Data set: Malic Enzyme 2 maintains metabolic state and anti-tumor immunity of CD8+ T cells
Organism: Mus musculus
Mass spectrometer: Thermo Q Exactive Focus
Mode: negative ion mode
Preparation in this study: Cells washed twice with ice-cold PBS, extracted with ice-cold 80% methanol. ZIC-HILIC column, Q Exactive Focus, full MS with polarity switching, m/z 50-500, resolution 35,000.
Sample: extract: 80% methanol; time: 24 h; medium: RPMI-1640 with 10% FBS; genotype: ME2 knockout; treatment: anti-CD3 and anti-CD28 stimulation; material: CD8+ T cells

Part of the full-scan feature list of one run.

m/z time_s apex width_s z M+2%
194.940 1293 1.3e5 5 - -
75.009 1294 1.0e6 7 - -
157.087 1294 3.4e5 30 - -
202.027 1295 2.6e5 29 - -
171.103 1297 5.9e5 9 - -
75.009 1299 1.4e6 19 - -
98.025 1299 8.4e5 8 - -
179.038 1299 2.9e5 12 - -
121.030 1300 9.8e5 6 - -
194.940 1301 1.4e5 20 - -
121.030 1301 9.7e5 5 - -
143.072 1301 2.3e5 349 - -
96.960 1301 1.8e5 39 - -
115.040 1302 8.5e5 5 - -
178.984 1304 2.2e5 10 - -
173.958 1305 4.9e5 26 - -
73.030 1306 5.0e5 8 - -
196.995 1307 1.5e6 60 - -
176.984 1307 6.0e5 64 - -
179.038 1307 2.5e5 4 - -
115.040 1309 8.2e5 8 - -
85.004 1309 6.3e5 47 - -
174.956 1313 2.2e5 5 - -
138.020 1315 4.7e5 14 - -
173.958 1316 4.8e5 9 - -
127.001 1316 3.1e5 58 - -
194.940 1316 1.4e5 6 - -
98.025 1317 6.7e5 9 - -
72.993 1317 3.1e5 7 - -
75.009 1318 1.2e6 11 - -
76.970 1321 1.5e6 9 - -
73.030 1321 5.0e5 11 - -
72.993 1321 3.7e5 11 - -
174.955 1321 3.3e5 10 - -
178.984 1322 2.4e5 19 - -
256.962 1323 2.5e5 57 - -
96.970 1324 9.8e5 5 - -
138.020 1324 4.4e5 8 - -
143.072 1324 2.0e5 18 - -
202.027 1324 1.9e5 19 - -
115.040 1326 9.1e5 17 - -
73.030 1327 4.9e5 6 - -
196.995 1328 1.5e6 9 - -
75.009 1328 1.1e6 5 - -
98.025 1328 8.2e5 19 - -
96.970 1329 1.0e6 13 - -
194.940 1329 1.6e5 7 - -
121.030 1330 1.0e6 22 - -
174.955 1332 3.3e5 6 - -
155.002 1333 1.0e6 25 - -
178.984 1333 2.3e5 14 - -
75.009 1334 1.2e6 10 1 -
194.940 1335 1.3e5 4 - -
98.025 1336 7.5e5 5 - -
154.948 1337 2.0e6 71 - -
76.970 1337 1.6e6 16 - -
171.103 1337 6.3e5 16 - -
202.027 1337 1.7e5 23 - -
115.040 1338 8.3e5 12 - -
96.970 1341 9.3e5 10 - -
177.017 1341 1.7e5 101 - -
98.025 1343 6.8e5 9 1 -
76.970 1344 1.6e6 7 - -
73.030 1344 5.4e5 29 - -
174.955 1344 4.0e5 18 - -
194.940 1344 1.7e5 13 - -
96.960 1347 2.1e5 182 - -
155.002 1348 1.0e6 17 - -
173.958 1348 6.3e5 42 - -
178.984 1349 2.3e5 16 - -
171.103 1350 6.2e5 5 - -
100.004 1350 1.6e5 114 - -
138.020 1351 4.5e5 26 - -
194.940 1352 1.7e5 5 - -
76.970 1354 1.7e6 16 - -
115.040 1354 9.0e5 28 - -
96.978 1354 3.0e5 113 - -
196.995 1355 1.8e6 36 - -
171.139 1355 7.6e5 13 - -
155.002 1356 9.3e5 5 - -
98.025 1356 5.5e5 7 - -
194.940 1356 1.6e5 5 - -
202.027 1359 1.7e5 19 - -
75.009 1361 1.4e6 24 - -
96.970 1361 8.5e5 8 - -
194.940 1361 1.8e5 9 - -
155.002 1363 1.0e6 8 - -
121.030 1363 9.9e5 22 - -
96.970 1364 8.1e5 8 - -
72.993 1365 4.3e5 39 - -
178.984 1366 2.5e5 11 - -
166.984 1367 6.5e5 32 - -
78.959 1367 4.4e5 43 - -
98.025 1368 8.2e5 24 - -
85.004 1368 7.1e5 35 - -
73.030 1368 5.5e5 25 - -
157.124 1368 4.0e5 51 - -
96.970 1369 8.4e5 8 - -
87.009 1372 2.5e5 432 - -
196.995 1373 1.8e6 29 - -
173.958 1373 6.1e5 34 - -
194.940 1373 1.9e5 5 - -
202.027 1373 1.4e5 23 1 -
76.970 1374 1.7e6 18 - -
121.030 1374 9.6e5 5 - -
115.040 1375 8.2e5 4 - -
75.009 1376 1.4e6 16 - -
121.030 1376 9.2e5 3 - -
96.970 1376 7.8e5 5 - -
166.984 1376 5.9e5 14 - -
72.993 1376 4.3e5 9 - -
115.040 1377 8.3e5 16 - -
179.038 1378 3.0e5 76 - -
121.030 1379 9.6e5 3 - -
146.966 1379 5.8e5 34 - -
132.982 1379 2.3e5 139 - -
154.948 1382 2.2e6 16 - -
96.970 1382 8.5e5 11 - -
98.025 1384 8.3e5 10 - -
75.009 1385 1.6e6 18 - -
83.025 1385 1.1e6 98 - -
155.002 1385 9.2e5 14 - -
85.005 1385 7.2e5 18 - -
138.020 1385 4.6e5 45 - -
171.139 1386 8.6e5 29 - -
129.056 1386 4.8e5 122 - -
157.087 1386 3.8e5 212 1 -
171.103 1386 6.0e5 26 - -
179.038 1386 2.9e5 10 - -
115.040 1387 8.3e5 15 - -
194.940 1387 2.0e5 13 - -
121.030 1388 1.0e6 12 - -
176.984 1389 6.5e5 22 - -
155.002 1390 1.0e6 19 - -
171.103 1391 5.8e5 5 - -
201.021 1391 2.8e5 138 - -
96.970 1392 7.5e5 9 - -
76.970 1393 1.6e6 18 - -
121.030 1394 8.6e5 4 - -
202.027 1396 1.4e5 21 - -
171.103 1399 6.2e5 9 - -
154.948 1400 2.1e6 37 - -
196.995 1400 1.8e6 6 - -
76.970 1400 1.7e6 9 - -
96.970 1400 7.7e5 6 - -
173.958 1400 6.6e5 20 - -
146.966 1400 5.7e5 8 - -
78.959 1400 3.7e5 81 - -
194.940 1400 1.8e5 16 - -
83.025 1402 9.9e5 22 - -
98.025 1402 9.0e5 14 - -
115.040 1402 8.2e5 6 - -
85.004 1402 6.7e5 16 - -
196.995 1404 1.8e6 21 - -
146.966 1404 5.0e5 4 - -
121.030 1405 1.0e6 43 - -
171.139 1405 8.0e5 16 - -
171.103 1405 6.6e5 6 - -
178.984 1405 2.7e5 37 - -
143.072 1405 2.1e5 184 1 -
73.030 1406 5.3e5 37 - -
146.966 1407 4.7e5 5 - -
171.103 1408 5.9e5 5 - -
115.040 1409 8.6e5 9 - -
166.984 1411 6.2e5 28 - -
176.984 1412 6.1e5 17 - -
201.021 1413 2.5e5 9 - -
76.970 1414 1.6e6 9 - -
194.940 1415 1.9e5 10 - -
176.984 1418 6.6e5 7 - -
155.002 1419 9.9e5 17 - -
115.040 1419 7.7e5 5 - -
201.021 1419 3.0e5 5 - -
94.981 1419 1.6e5 5 - -
76.970 1420 1.4e6 7 - -
98.025 1420 7.7e5 17 - -
194.940 1422 1.7e5 6 - -
85.004 1423 6.9e5 21 - -
75.009 1424 1.5e6 22 - -
166.984 1426 6.0e5 12 - -
90.028 1428 2.1e5 443 - -
117.020 1428 2.0e5 217 - -
115.040 1429 8.3e5 10 - -
155.002 1429 1.0e6 8 - -
173.958 1429 5.8e5 27 - -
127.002 1429 3.4e5 81 - -
194.940 1429 2.0e5 6 - -
202.027 1429 1.4e5 22 - -
196.995 1430 1.8e6 16 - -
76.970 1430 1.7e6 12 - -
73.030 1432 4.9e5 14 - -
85.004 1433 7.0e5 10 - -
154.948 1434 2.0e6 6 - -
202.988 1434 4.6e5 152 - -
76.970 1435 1.6e6 5 - -
98.025 1436 8.6e5 14 - -
194.940 1436 1.8e5 5 - -
103.040 1436 1.5e5 173 - -
166.984 1437 6.1e5 6 - -
73.030 1437 5.5e5 12 1 -
179.038 1437 3.4e5 66 - -
96.970 1439 6.7e5 6 - -
146.966 1439 5.8e5 37 - -
121.030 1439 1.0e6 17 - -
98.025 1444 7.6e5 5 - -
194.940 1444 1.9e5 6 - -
154.948 1445 2.0e6 20 - -
196.995 1445 1.8e6 12 - -
173.958 1445 5.7e5 6 - -
72.993 1445 4.5e5 90 - -
178.984 1446 2.6e5 38 - -
115.040 1447 8.5e5 18 - -
171.103 1447 5.7e5 5 - -
176.984 1448 7.0e5 66 - -
155.002 1449 9.7e5 4 - -
173.958 1450 5.7e5 11 - -
146.966 1450 5.3e5 6 - -
115.040 1452 7.8e5 4 - -
202.027 1452 1.4e5 22 - -
155.002 1453 1.0e6 5 - -
98.025 1453 7.8e5 15 - -
166.984 1453 5.9e5 36 - -
127.002 1454 3.8e5 56 - -
73.030 1455 4.8e5 10 - -
196.995 1459 1.8e6 31 1 -
155.002 1459 1.0e6 15 - -
121.030 1459 9.9e5 15 - -
115.040 1459 8.1e5 7 - -
73.030 1459 5.6e5 6 - -
129.056 1459 4.6e5 67 - -
171.103 1460 6.8e5 15 - -
85.004 1460 6.8e5 15 - -
76.970 1460 1.5e6 6 - -
76.970 1464 1.6e6 4 - -
146.966 1464 5.6e5 21 - -
115.040 1467 8.5e5 13 - -
154.948 1470 1.9e6 14 - -
178.984 1470 2.7e5 26 - -
72.993 1471 4.0e5 12 - -
73.030 1472 5.0e5 11 - -
117.056 1473 1.6e5 36 - -
155.002 1474 1.0e6 6 - -
121.030 1476 9.6e5 3 - -
121.030 1478 1.0e6 26 - -
115.040 1478 8.3e5 10 - -
154.948 1481 2.0e6 6 - -
174.993 1481 8.6e5 34 - -
76.970 1482 1.7e6 15 - -
166.984 1483 6.0e5 5 - -
85.005 1485 7.9e5 6 - -
176.984 1488 6.5e5 4 - -
76.970 1489 1.6e6 4 - -
98.025 1489 9.8e5 17 - -
154.948 1490 2.0e6 5 - -
178.984 1490 2.7e5 16 - -
115.040 1491 8.3e5 35 - -
121.030 1496 1.1e6 6 - -
98.025 1496 9.3e5 5 - -
159.010 1496 1.8e5 156 - -
146.966 1497 6.7e5 20 - -
172.961 1497 1.5e5 6 - -
155.002 1498 1.4e6 5 - -
83.025 1498 1.2e6 45 - -
85.005 1499 9.5e5 12 - -
111.020 1499 2.7e5 175 - -
75.009 1500 2.1e6 32 - -
166.984 1500 1.0e6 8 - -
96.009 1500 3.0e5 21 - -
108.021 1500 2.8e5 17 - -
95.025 1500 2.5e5 27 - -
100.004 1500 2.2e5 16 - -
74.025 1500 2.2e5 268 - -
82.030 1500 2.1e5 14 - -
137.036 1500 1.4e5 20 - -
84.009 1500 1.4e5 16 - -
98.025 1501 1.2e6 5 1 -
72.993 1501 7.5e5 17 - -
171.103 1501 6.2e5 44 - -
114.937 1501 4.0e5 5 - -
116.935 1501 2.7e5 5 - -
99.020 1501 2.6e5 16 - -
114.020 1501 2.2e5 188 - -
125.036 1501 2.0e5 12 - -
90.020 1501 2.0e5 12 - -
113.036 1501 1.8e5 23 - -
293.176 1501 1.8e5 9 - -
391.909 1501 1.7e5 18 - -
313.932 1502 7.6e5 20 - -
235.954 1502 4.5e5 21 - -
130.088 1502 4.2e5 84 - -
164.072 1502 2.3e5 5 - -
176.936 1502 6.5e5 9 - -
194.918 1502 2.6e5 13 - -
330.937 1502 1.4e5 4 - -
336.899 1503 1.0e6 6 1 14
293.892 1503 9.3e5 15 1 11
288.890 1503 6.6e5 6 - -
300.969 1503 3.3e5 12 - -
270.879 1503 3.0e5 5 - -
335.903 1503 2.6e5 6 - -
396.866 1503 2.4e5 5 - -
279.922 1503 2.3e5 9 - -
258.922 1503 2.1e5 6 - -
360.936 1503 1.7e5 6 - -
474.844 1503 1.7e5 6 - -
366.868 1503 1.5e5 4 - -
220.147 1503 1.4e5 11 - -
550.770 1503 1.4e5 9 - -
370.870 1504 2.1e6 13 1 18
208.935 1504 1.1e6 20 - -
254.884 1504 8.4e5 8 - -
178.984 1504 7.2e5 6 - -
430.837 1504 5.1e5 10 1 29
311.902 1504 5.0e5 14 1 -
210.932 1504 4.6e5 14 - -
312.900 1504 3.6e5 13 - -
508.814 1504 3.0e5 6 1 25
86.025 1504 3.0e5 25 - -
176.907 1504 2.6e5 13 - -
172.954 1504 2.4e5 12 - -
412.826 1504 2.4e5 10 1 -
274.881 1504 2.3e5 7 - -
276.932 1504 2.2e5 6 - -
192.902 1504 2.1e5 5 - -
146.961 1504 1.7e5 7 - -
401.089 1504 1.4e5 8 - -
382.906 1504 1.3e5 12 - -
272.895 1505 8.6e5 14 - -
96.978 1505 7.0e5 8 - -
394.906 1505 3.8e5 17 - -
227.005 1505 3.7e5 36 - -
91.030 1505 3.6e5 4 - -
82.030 1505 2.8e5 11 - -
332.862 1505 1.9e5 6 - -
158.951 1505 1.9e5 13 - -
314.942 1505 1.6e5 6 - -
364.890 1505 1.6e5 10 - -
90.010 1505 1.3e5 12 - -
233.925 1506 1.1e6 17 1 8
155.947 1506 1.1e6 44 - -
234.922 1506 6.9e5 16 - -
294.889 1506 6.8e5 13 - -
244.962 1506 6.4e5 36 - -
200.961 1506 6.3e5 15 - -
257.961 1506 3.7e5 37 - -
288.910 1506 3.2e5 15 - -
136.991 1506 3.0e5 31 - -
236.928 1506 2.3e5 14 - -
277.145 1506 2.0e5 14 - -
97.041 1506 1.9e5 16 - -
304.928 1507 3.6e5 15 - -
218.954 1507 1.5e5 15 - -
83.025 1508 1.8e6 13 - -
286.913 1508 6.5e5 15 - -
109.041 1508 5.9e5 10 - -
91.030 1508 3.8e5 11 - -
92.026 1508 3.6e5 18 - -
335.938 1508 3.0e5 19 - -
121.041 1508 1.8e5 9 - -
124.052 1508 1.7e5 12 - -
110.036 1508 1.5e5 9 - -
156.945 1509 7.0e5 45 - -
254.907 1509 3.1e5 51 - -
332.885 1509 2.2e5 38 1 -
314.928 1510 5.2e5 21 1 -
374.895 1510 3.4e5 15 - -
167.984 1510 3.1e5 17 - -
434.862 1510 3.0e5 15 - -
134.036 1510 2.2e5 13 - -
184.995 1510 1.9e5 36 - -
392.852 1511 3.2e5 17 - -
122.036 1511 2.4e5 11 - -
107.037 1511 1.9e5 13 - -
470.829 1511 1.8e5 12 - -
314.026 1511 1.7e5 10 - -
156.999 1511 1.5e5 43 - -
156.952 1511 1.5e5 24 - -
250.145 1512 4.8e5 22 - -
136.937 1512 1.6e5 18 - -
178.984 1513 1.2e6 9 - -
177.017 1513 3.1e5 104 - -
316.929 1513 2.6e5 13 - -
156.002 1513 2.3e5 48 - -
168.981 1513 1.9e5 47 - -
226.951 1513 1.7e5 44 - -
252.979 1513 1.4e5 16 - -
314.874 1513 2.5e5 20 - -
214.915 1513 1.4e5 16 - -
255.961 1513 1.3e5 33 - -
114.936 1514 7.6e5 8 - -
132.868 1514 1.4e5 13 - -
132.057 1515 2.7e5 11 - -
145.052 1515 2.6e5 5 - -
136.052 1515 2.2e5 20 - -
120.057 1515 2.1e5 3 - -
118.041 1515 1.5e5 15 - -
242.177 1516 4.4e5 8 - -
391.289 1516 1.6e5 11 - -
151.040 1519 1.3e5 17 - -
248.987 1520 1.7e5 29 - -
